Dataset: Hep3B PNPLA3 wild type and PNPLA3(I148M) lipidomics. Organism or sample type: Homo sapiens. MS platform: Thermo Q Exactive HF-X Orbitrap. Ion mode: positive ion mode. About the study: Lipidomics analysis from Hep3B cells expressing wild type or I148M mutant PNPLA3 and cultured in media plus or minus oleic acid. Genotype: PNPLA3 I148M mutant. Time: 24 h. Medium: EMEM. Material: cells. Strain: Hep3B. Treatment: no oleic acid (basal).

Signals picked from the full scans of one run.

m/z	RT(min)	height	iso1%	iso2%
802.694	18.63	6.8e5	58	-
872.710	18.65	6.6e6	63	20
1373.948	18.65	2.3e6	82	35
890.780	18.65	1.4e6	-	-
846.695	18.66	5.5e6	58	-
942.755	18.66	3.5e6	79	33
947.711	18.66	8.6e5	48	-
1517.022	18.66	6.3e5	-	-
700.658	18.68	6.9e6	45	-
722.713	18.68	2.3e6	64	17
716.631	18.68	7.7e5	-	-
547.472	18.69	1.0e6	-	-
1455.005	18.69	9.7e5	90	46
1450.980	18.69	7.1e5	-	-
1467.006	18.71	5.2e6	90	-
1399.964	18.72	5.1e6	84	42
369.351	18.72	4.5e6	28	-
1421.941	18.72	2.1e6	101	-
871.678	18.74	5.0e6	-	-
887.652	18.74	1.8e6	54	-
726.660	18.74	1.8e6	46	20
663.571	18.74	1.6e6	60	-
861.637	18.74	1.4e6	57	-
757.631	18.74	1.1e6	45	-
828.710	18.74	9.4e5	-	-
277.216	18.74	8.9e5	-	-
214.393	18.74	6.3e5	-	-
778.692	18.75	7.2e6	57	18
752.676	18.75	5.7e6	60	16
845.663	18.75	4.1e6	-	-
941.803	18.75	1.6e6	-	-
295.227	18.75	1.2e6	-	-
913.668	18.75	1.1e6	-	-
521.456	18.75	8.1e5	37	-
495.441	18.75	6.1e5	38	-
848.698	18.77	9.2e5	-	-
685.554	18.77	7.5e5	-	-
897.694	18.80	3.0e6	45	-
967.819	18.80	2.5e6	-	-
914.671	18.80	7.7e5	-	-
1425.979	18.81	5.2e6	84	46
1447.957	18.81	2.1e6	91	55
921.825	18.81	1.5e6	50	-
922.721	18.81	1.3e6	-	-
916.795	18.81	1.3e6	62	-
573.487	18.81	1.0e6	52	-
883.733	18.81	8.0e5	51	-
878.779	18.81	6.3e5	69	-
1493.022	18.83	3.7e6	85	-
790.760	18.83	1.2e6	47	-
918.809	18.83	1.1e6	-	-
894.810	18.84	3.5e6	67	24
892.795	18.84	3.0e6	58	-
577.519	18.84	2.5e6	36	-
899.771	18.84	1.4e6	-	-
919.811	18.84	1.1e6	-	-
1425.391	18.84	6.2e5	112	-
919.756	18.85	6.2e6	-	-
968.770	18.85	4.8e6	70	-
858.694	18.85	2.1e6	48	-
995.787	18.85	1.0e6	61	36
866.780	18.87	2.2e6	59	-
868.794	18.87	2.1e6	52	20
923.716	18.87	1.3e6	72	25
994.785	18.87	8.3e5	-	-
973.726	18.87	6.9e5	70	-
873.753	18.87	6.6e5	69	-
942.755	18.88	7.8e6	69	-
1404.990	18.88	2.1e6	95	42
947.710	18.88	1.3e6	69	-
599.503	18.88	8.8e5	32	-
682.615	18.88	7.2e5	-	-
804.711	18.90	5.3e6	61	-
809.663	18.90	1.1e6	53	-
1451.995	18.91	2.0e6	74	48
968.824	18.91	1.8e6	-	-
1473.972	18.91	1.2e6	86	-
854.725	18.93	1.7e6	-	-
680.691	18.93	1.0e6	34	-
783.646	18.94	1.4e6	60	21
1413.978	18.94	6.0e5	-	-
1431.006	18.96	4.0e6	87	42
942.810	18.96	1.5e6	62	-
920.823	18.96	1.1e6	-	-
800.688	18.96	7.4e5	-	-
847.677	18.97	4.2e6	67	-
899.764	18.97	1.6e6	59	18
863.651	18.97	1.3e6	47	-
873.696	18.99	4.2e6	59	24
821.663	18.99	4.1e6	58	-
889.668	18.99	1.4e6	75	42
896.711	18.99	1.4e6	57	-
837.637	18.99	1.3e6	55	-
923.771	18.99	1.2e6	-	-
925.775	18.99	7.7e5	-	-
1496.041	19.00	2.7e6	-	-
868.792	19.00	1.8e6	56	-
867.782	19.00	1.1e6	-	-
747.664	19.00	7.4e5	-	-
901.715	19.00	6.9e5	46	-
